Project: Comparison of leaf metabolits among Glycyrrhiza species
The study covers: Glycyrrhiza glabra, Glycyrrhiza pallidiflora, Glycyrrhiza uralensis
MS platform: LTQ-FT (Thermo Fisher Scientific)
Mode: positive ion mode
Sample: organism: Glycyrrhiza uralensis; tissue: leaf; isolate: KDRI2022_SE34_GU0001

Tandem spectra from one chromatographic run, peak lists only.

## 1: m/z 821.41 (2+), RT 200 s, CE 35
Peak m/z,Intensity [%]
421.26,16
478.28,26
577.34,21
648.48,28
668.51,47
677.09,25
682.62,81
691.07,17
701.99,19
725.12,23
733.67,27
739.05,35
747.27,21
791.44,21
798.90,32
804.16,77
804.98,14
812.71,100
813.46,27
962.43,18
1133.58,35
1134.64,16
1169.50,44
1170.57,15
1226.42,48
1227.43,25
1246.60,41
1247.69,21

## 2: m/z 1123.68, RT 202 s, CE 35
Peak m/z,Intensity [%]
863.48,2
994.62,7
1037.65,4
1065.62,100
1066.73,3
1095.65,3
1105.68,25

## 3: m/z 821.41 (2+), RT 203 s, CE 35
Peak m/z,Intensity [%]
396.24,18
478.38,26
577.47,17
648.48,24
668.53,69
669.64,14
677.02,29
682.51,100
691.07,24
702.10,22
724.89,27
725.51,15
733.40,31
739.01,49
747.63,19
804.46,68
812.52,60
813.20,67
962.60,18
1070.58,18
1133.53,43
1134.47,17
1169.50,40
1170.51,24
1226.50,41
1227.65,21
1246.63,54
1247.70,24

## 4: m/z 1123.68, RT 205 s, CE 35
Peak m/z,Intensity [%]
863.53,3
994.54,7
1037.63,4
1065.63,100
1066.68,3
1095.62,4
1105.65,25

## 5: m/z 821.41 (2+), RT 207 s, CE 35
Peak m/z,Intensity [%]
396.23,19
478.30,27
577.37,20
583.47,18
648.44,17
668.49,51
673.65,19
676.88,24
680.34,16
682.61,74
690.83,19
702.01,19
725.09,25
730.14,17
733.45,21
738.82,36
799.07,28
804.37,71
812.82,100
962.51,24
1070.43,16
1133.56,39
1169.49,41
1170.62,19
1226.55,44
1227.64,22
1246.63,47
1247.62,22

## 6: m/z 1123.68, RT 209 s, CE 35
Peak m/z,Intensity [%]
863.52,2
994.63,7
1037.63,3
1065.63,100
1066.71,3
1095.78,3
1105.63,23

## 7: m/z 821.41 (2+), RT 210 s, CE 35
Peak m/z,Intensity [%]
396.28,24
478.40,33
577.37,37
668.53,81
682.22,89
682.97,58
690.81,44
702.08,28
724.81,29
733.32,29
739.02,85
791.73,22
798.96,28
804.00,40
804.71,65
812.40,81
813.05,100
962.50,22
1070.48,24
1133.47,49
1134.55,27
1141.51,28
1169.49,54
1170.45,35
1226.49,86
1227.57,32
1246.63,60
1247.59,31

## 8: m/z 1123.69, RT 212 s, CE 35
Peak m/z,Intensity [%]
863.50,3
994.57,7
1037.65,4
1065.65,100
1066.58,4
1095.62,4
1105.64,25

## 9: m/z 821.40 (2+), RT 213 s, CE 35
Peak m/z,Intensity [%]
396.33,16
478.31,25
648.35,23
668.47,62
673.65,21
677.05,34
682.46,89
690.97,26
693.36,15
725.02,26
733.46,31
739.08,53
799.12,22
803.83,21
804.52,58
812.72,100
813.47,14
962.46,19
1070.41,15
1133.65,37
1134.68,18
1169.49,45
1170.54,28
1226.55,52
1227.61,28
1246.54,41
1247.73,22
1363.59,18

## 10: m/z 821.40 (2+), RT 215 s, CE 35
Peak m/z,Intensity [%]
396.30,13
478.32,17
648.49,16
668.32,25
669.13,15
677.08,23
682.54,69
690.81,10
691.45,10
702.13,18
725.55,14
733.66,20
738.79,26
739.45,22
799.00,21
799.75,10
804.54,58
812.68,100
813.60,37
962.41,18
1133.54,22
1134.53,14
1169.46,21
1170.49,18
1226.48,34
1227.54,17
1246.60,25
1247.62,15

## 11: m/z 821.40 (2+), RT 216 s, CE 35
Peak m/z,Intensity [%]
478.35,25
577.34,19
648.30,21
668.56,67
677.16,22
682.35,69
682.97,29
691.05,34
702.05,17
725.09,31
733.51,28
738.83,29
739.51,18
747.42,15
798.86,23
803.88,27
804.60,73
812.73,100
962.58,16
1070.43,21
1133.55,43
1134.68,25
1169.51,33
1170.53,28
1226.51,57
1227.56,31
1246.60,50
1247.59,21

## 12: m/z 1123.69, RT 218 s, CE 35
Peak m/z,Intensity [%]
863.44,3
994.61,7
1037.64,4
1065.63,100
1066.64,4
1095.64,4
1105.66,23

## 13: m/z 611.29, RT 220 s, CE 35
Peak m/z,Intensity [%]
195.05,12
196.14,9
236.22,9
237.16,3
339.35,2
349.24,3
355.32,2
365.37,6
366.26,9
367.23,15
368.43,7
369.14,6
370.31,4
382.33,3
397.27,37
398.24,52
399.25,51
436.22,6
437.28,12
438.31,11
448.20,25
449.23,83
450.23,100
561.71,3
578.28,10
579.30,36
593.37,7
594.28,3

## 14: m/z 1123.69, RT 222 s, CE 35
Peak m/z,Intensity [%]
863.45,2
994.59,7
1037.61,4
1065.61,100
1066.59,4
1095.60,4
1105.64,24

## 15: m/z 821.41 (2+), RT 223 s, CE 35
Peak m/z,Intensity [%]
396.24,12
478.40,18
648.44,20
659.99,21
668.51,60
673.99,18
676.91,16
677.54,12
682.47,93
690.87,18
724.86,14
730.12,13
733.60,29
739.00,34
799.12,26
804.19,51
812.76,100
813.61,11
962.47,14
1070.36,16
1133.55,27
1134.55,13
1169.43,31
1170.57,23
1226.55,45
1227.54,21
1246.62,32
1247.63,18

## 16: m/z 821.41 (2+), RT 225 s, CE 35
Peak m/z,Intensity [%]
396.27,14
421.36,13
583.42,15
648.47,15
659.94,20
668.31,27
669.01,38
677.12,24
682.48,66
693.65,16
702.03,19
725.16,23
733.81,25
738.98,30
795.93,15
799.23,15
804.23,45
805.02,22
812.72,100
813.53,29
1133.57,35
1134.51,14
1169.51,33
1170.50,17
1226.53,46
1227.55,31
1246.68,32
1247.60,13

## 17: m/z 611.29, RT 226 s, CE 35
Peak m/z,Intensity [%]
195.09,16
196.15,5
197.14,3
225.10,3
236.20,4
237.13,2
337.10,2
353.70,3
365.52,4
366.21,9
367.16,14
368.50,6
369.46,3
370.19,4
397.37,30
398.33,51
399.29,69
436.19,7
437.25,14
438.30,11
448.24,31
449.26,83
450.31,100
562.46,3
578.29,6
579.18,22
593.26,3
594.24,4

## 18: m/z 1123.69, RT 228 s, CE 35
Peak m/z,Intensity [%]
863.46,2
994.58,8
1037.65,4
1065.61,100
1066.63,4
1095.65,4
1105.64,24

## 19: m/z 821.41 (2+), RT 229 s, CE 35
Peak m/z,Intensity [%]
396.27,34
478.25,30
648.41,27
668.48,93
676.89,27
682.20,78
682.84,52
690.83,34
693.30,24
701.89,40
725.12,24
733.66,39
738.84,61
747.69,28
799.05,33
803.85,46
804.64,100
812.37,77
813.07,94
1070.44,23
1133.57,49
1134.48,29
1169.50,72
1170.56,35
1226.52,73
1227.52,47
1246.64,49
1247.62,37

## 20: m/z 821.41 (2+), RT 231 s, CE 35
Peak m/z,Intensity [%]
396.33,13
478.31,21
668.22,33
668.97,23
677.08,32
682.52,69
690.83,15
702.17,20
725.05,21
733.57,25
738.86,25
739.47,15
747.68,15
790.56,17
798.98,14
799.63,16
804.15,47
812.67,100
813.47,16
962.46,14
1070.34,13
1133.43,37
1169.48,37
1170.48,17
1226.47,40
1227.58,19
1246.52,29
1247.52,21

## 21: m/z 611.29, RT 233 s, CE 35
Peak m/z,Intensity [%]
195.16,10
196.13,7
197.07,4
224.15,2
236.20,6
237.19,5
238.22,3
365.32,7
366.37,9
367.31,7
368.24,8
369.15,6
370.17,5
397.23,36
398.29,62
399.28,57
405.39,3
435.24,3
436.16,6
437.14,11
438.16,11
448.18,23
449.23,100
450.28,92
578.59,11
579.37,32
593.17,4
594.32,8

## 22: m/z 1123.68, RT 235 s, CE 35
Peak m/z,Intensity [%]
863.50,2
994.56,7
1037.59,4
1065.62,100
1066.63,4
1095.65,4
1105.66,21

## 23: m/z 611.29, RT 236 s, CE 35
Peak m/z,Intensity [%]
195.14,14
196.15,6
197.14,4
224.19,3
236.20,6
336.07,3
337.77,3
365.21,5
366.26,8
367.31,7
368.29,5
369.20,5
370.30,7
381.31,4
397.27,33
398.28,52
399.23,54
436.32,3
437.13,12
438.22,10
448.24,27
449.25,74
450.28,100
562.28,4
578.51,7
579.39,27
593.20,4
594.47,2

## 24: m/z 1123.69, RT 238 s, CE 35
Peak m/z,Intensity [%]
863.57,2
994.60,7
1037.58,4
1065.59,100
1066.58,4
1095.65,4
1105.65,24

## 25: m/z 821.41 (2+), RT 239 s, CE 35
Peak m/z,Intensity [%]
396.24,17
478.22,20
648.32,14
668.50,47
669.51,15
677.11,34
682.45,66
690.72,15
691.57,14
693.63,13
725.57,14
733.42,16
734.26,14
738.73,27
739.46,17
799.18,30
803.83,18
804.69,62
812.72,100
813.63,25
1133.55,34
1134.66,17
1169.35,37
1170.54,17
1226.52,39
1227.48,21
1246.68,35
1247.69,16

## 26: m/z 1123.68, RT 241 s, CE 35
Peak m/z,Intensity [%]
863.46,2
994.56,7
1037.62,4
1065.61,100
1066.74,4
1095.61,3
1105.68,24

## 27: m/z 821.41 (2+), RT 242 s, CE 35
Peak m/z,Intensity [%]
478.33,17
648.37,22
668.29,50
668.92,23
673.64,15
682.52,98
690.86,18
702.05,32
725.23,18
733.41,25
738.98,44
739.65,17
799.12,30
803.75,19
804.54,48
812.75,100
813.53,15
962.43,18
1059.63,14
1070.52,17
1133.54,44
1134.48,19
1169.55,48
1170.60,19
1226.52,56
1227.52,28
1246.63,53
1247.69,24

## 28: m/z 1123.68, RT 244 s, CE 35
Peak m/z,Intensity [%]
863.62,2
994.58,7
1037.62,4
1065.63,100
1066.60,4
1095.63,4
1105.64,25

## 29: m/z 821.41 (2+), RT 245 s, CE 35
Peak m/z,Intensity [%]
396.18,18
478.26,24
648.39,27
660.09,18
668.55,59
669.59,15
677.15,41
682.55,100
690.90,19
702.11,22
725.02,19
733.39,16
739.07,41
747.45,20
791.28,14
799.22,37
803.84,36
804.53,59
812.67,90
962.45,19
1070.55,15
1133.53,34
1134.56,22
1169.57,46
1226.51,55
1227.60,29
1246.64,47
1247.66,23

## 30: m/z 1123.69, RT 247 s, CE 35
Peak m/z,Intensity [%]
863.47,3
994.61,8
1037.62,4
1065.61,100
1066.64,3
1095.64,4
1105.67,25

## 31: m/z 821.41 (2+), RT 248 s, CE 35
Peak m/z,Intensity [%]
478.32,19
648.46,16
659.61,12
668.58,70
676.99,21
682.54,62
690.81,14
691.42,12
725.39,18
733.40,16
738.78,27
739.40,16
791.52,17
798.88,17
803.85,30
804.65,46
812.75,100
813.51,13
1070.47,21
1133.46,33
1134.54,15
1141.55,15
1169.50,38
1170.50,17
1226.50,41
1227.58,20
1246.56,37
1247.71,22

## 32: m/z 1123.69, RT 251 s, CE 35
Peak m/z,Intensity [%]
863.49,2
994.58,8
1037.62,4
1065.61,100
1066.70,3
1095.66,4
1105.67,23

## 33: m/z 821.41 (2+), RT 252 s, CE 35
Peak m/z,Intensity [%]
421.24,12
478.26,17
577.36,11
668.50,55
677.03,20
682.28,59
682.89,29
690.84,18
693.36,15
702.05,11
725.10,21
733.36,22
739.02,45
747.35,12
799.25,20
804.17,50
805.06,12
812.71,100
962.51,14
1070.48,16
1133.49,33
1134.60,15
1169.47,34
1170.56,18
1226.47,44
1227.60,20
1246.54,26
1247.67,15

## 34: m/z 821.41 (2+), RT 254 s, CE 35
Peak m/z,Intensity [%]
396.30,16
421.22,15
478.26,18
648.42,24
668.32,37
669.12,28
682.32,58
683.09,44
691.06,20
702.18,17
725.15,25
733.64,27
739.01,61
799.27,25
804.13,52
805.10,39
812.63,100
813.35,41
962.51,18
1070.37,19
1133.46,30
1134.54,19
1169.50,44
1170.52,26
1226.57,46
1227.53,27
1246.67,34
1247.66,18

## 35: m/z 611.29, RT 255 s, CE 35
Peak m/z,Intensity [%]
195.05,15
196.06,12
196.99,4
224.06,4
236.25,6
237.17,4
337.25,4
355.19,4
365.29,6
366.27,6
367.32,5
368.11,8
369.25,8
370.16,4
397.25,34
398.29,66
399.34,62
415.33,3
436.22,7
437.21,11
438.30,11
448.21,35
449.23,90
450.35,100
578.18,11
579.31,31
593.21,6
594.35,6

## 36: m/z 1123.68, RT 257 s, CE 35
Peak m/z,Intensity [%]
863.66,2
994.59,7
1037.65,4
1065.62,100
1066.67,3
1095.65,4
1105.66,22

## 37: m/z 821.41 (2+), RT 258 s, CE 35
Peak m/z,Intensity [%]
396.32,20
478.23,24
577.35,15
648.26,17
659.68,17
668.43,62
673.71,17
677.23,16
682.40,56
683.03,16
702.01,16
724.68,16
733.57,30
738.98,57
795.37,13
798.91,18
804.24,68
812.69,100
962.43,18
1059.40,14
1070.51,18
1133.51,43
1169.44,39
1226.57,40
1227.54,20
1246.57,47
1247.55,19
1363.46,15

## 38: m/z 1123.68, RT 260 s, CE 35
Peak m/z,Intensity [%]
863.49,3
994.60,8
1037.61,4
1065.63,100
1066.60,3
1095.64,3
1105.60,26

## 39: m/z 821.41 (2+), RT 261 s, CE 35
Peak m/z,Intensity [%]
478.15,22
648.41,14
668.30,26
669.04,30
676.99,37
682.31,40
683.03,30
691.17,19
702.05,26
725.33,18
738.77,25
739.41,26
747.49,17
799.11,24
804.20,53
805.08,33
812.71,100
813.45,28
962.49,16
1070.51,17
1133.56,24
1134.59,15
1169.46,32
1170.54,17
1226.48,35
1227.54,20
1246.59,31
1247.56,18

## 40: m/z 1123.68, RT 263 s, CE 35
Peak m/z,Intensity [%]
863.51,3
898.58,2
994.58,8
1037.62,4
1065.61,100
1066.62,3
1095.63,3
1105.64,25

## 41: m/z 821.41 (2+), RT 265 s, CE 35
Peak m/z,Intensity [%]
478.27,24
577.48,17
648.51,17
668.37,36
669.06,28
673.85,18
677.54,17
680.46,18
682.28,53
682.93,55
690.88,17
702.13,18
724.83,15
734.08,17
738.79,28
739.50,22
799.27,33
804.62,47
812.72,100
813.47,43
1070.37,16
1133.50,24
1169.51,42
1170.53,17
1226.46,39
1227.57,18
1246.57,43
1247.69,16

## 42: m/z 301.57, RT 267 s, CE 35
Peak m/z,Intensity [%]
125.08,37
212.85,76
229.03,30
233.06,100

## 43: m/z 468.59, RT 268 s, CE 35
Peak m/z,Intensity [%]
167.68,28
230.34,47
266.27,43
355.45,57
400.95,13
442.41,100

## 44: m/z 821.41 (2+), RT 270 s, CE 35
Peak m/z,Intensity [%]
396.22,11
478.35,16
668.31,41
668.97,23
676.86,15
682.47,64
690.81,12
702.14,12
725.02,19
733.42,22
738.79,21
739.42,24
799.23,32
803.76,11
804.41,29
805.07,16
812.81,100
962.49,11
1059.50,12
1070.45,15
1133.53,29
1134.58,12
1141.59,12
1169.61,40
1170.66,11
1226.49,35
1227.43,20
1246.57,30

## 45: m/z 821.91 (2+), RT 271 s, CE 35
Peak m/z,Intensity [%]
478.35,17
577.34,12
583.40,13
668.51,48
677.08,22
682.57,67
690.99,32
702.21,12
725.19,28
733.53,26
739.04,41
791.14,10
792.24,11
799.57,17
804.24,36
805.07,28
812.78,100
813.50,17
962.59,17
1059.28,13
1133.49,26
1134.58,14
1169.56,30
1170.65,18
1226.50,35
1227.60,16
1246.63,27
1247.65,18

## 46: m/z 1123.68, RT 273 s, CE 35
Peak m/z,Intensity [%]
863.43,3
994.57,7
1037.65,4
1065.60,100
1066.67,3
1095.72,4
1105.65,26

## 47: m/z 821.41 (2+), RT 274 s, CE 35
Peak m/z,Intensity [%]
396.20,15
478.24,24
577.41,11
648.40,17
668.31,34
668.97,20
676.90,17
682.23,44
682.88,28
690.65,15
693.53,16
725.10,23
730.18,11
733.48,15
739.05,44
798.90,12
804.10,34
804.97,20
812.76,100
813.56,13
1133.48,31
1169.52,36
1170.54,21
1226.50,27
1227.57,24
1246.57,38
1247.57,15
1363.55,10

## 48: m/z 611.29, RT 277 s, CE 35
Peak m/z,Intensity [%]
195.10,11
196.05,8
224.18,2
236.24,7
237.31,3
238.24,2
338.34,4
365.27,2
366.34,14
367.29,5
368.19,11
369.10,7
370.17,4
397.35,41
398.31,49
399.30,48
400.22,2
404.99,3
436.18,6
437.34,15
438.27,12
448.23,23
449.25,69
450.30,100
578.41,8
579.28,26
593.27,4
594.21,5

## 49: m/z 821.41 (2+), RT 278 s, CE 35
Peak m/z,Intensity [%]
396.32,14
478.23,21
648.40,13
668.53,50
677.16,21
682.59,69
691.06,28
702.17,12
725.07,31
730.24,13
733.69,27
739.17,40
747.57,13
798.87,11
799.54,19
804.20,36
805.07,30
812.72,100
813.57,32
1070.43,13
1133.57,26
1134.53,13
1169.51,36
1170.57,20
1226.52,34
1227.52,20
1246.53,31
1247.60,19

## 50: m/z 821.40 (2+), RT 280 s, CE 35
Peak m/z,Intensity [%]
396.28,18
478.30,31
577.42,15
659.77,15
668.51,52
676.92,27
682.50,81
690.97,17
725.13,36
733.35,13
738.77,29
739.40,24
798.91,13
800.75,16
803.93,27
804.61,49
812.70,100
813.58,21
962.44,18
1133.57,38
1134.53,15
1169.43,36
1170.62,14
1226.53,43
1227.50,20
1246.58,41
1247.59,24
1363.64,14

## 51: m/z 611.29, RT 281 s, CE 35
Peak m/z,Intensity [%]
174.23,3
194.99,11
196.16,5
197.09,4
236.10,4
238.27,2
337.17,3
365.15,4
366.21,9
367.30,10
368.17,4
369.18,10
370.19,6
397.28,28
398.29,57
399.35,53
435.31,3
436.22,6
437.22,12
438.20,18
448.26,25
449.27,100
450.30,83
562.42,3
578.38,13
579.35,21
593.21,4
594.16,6
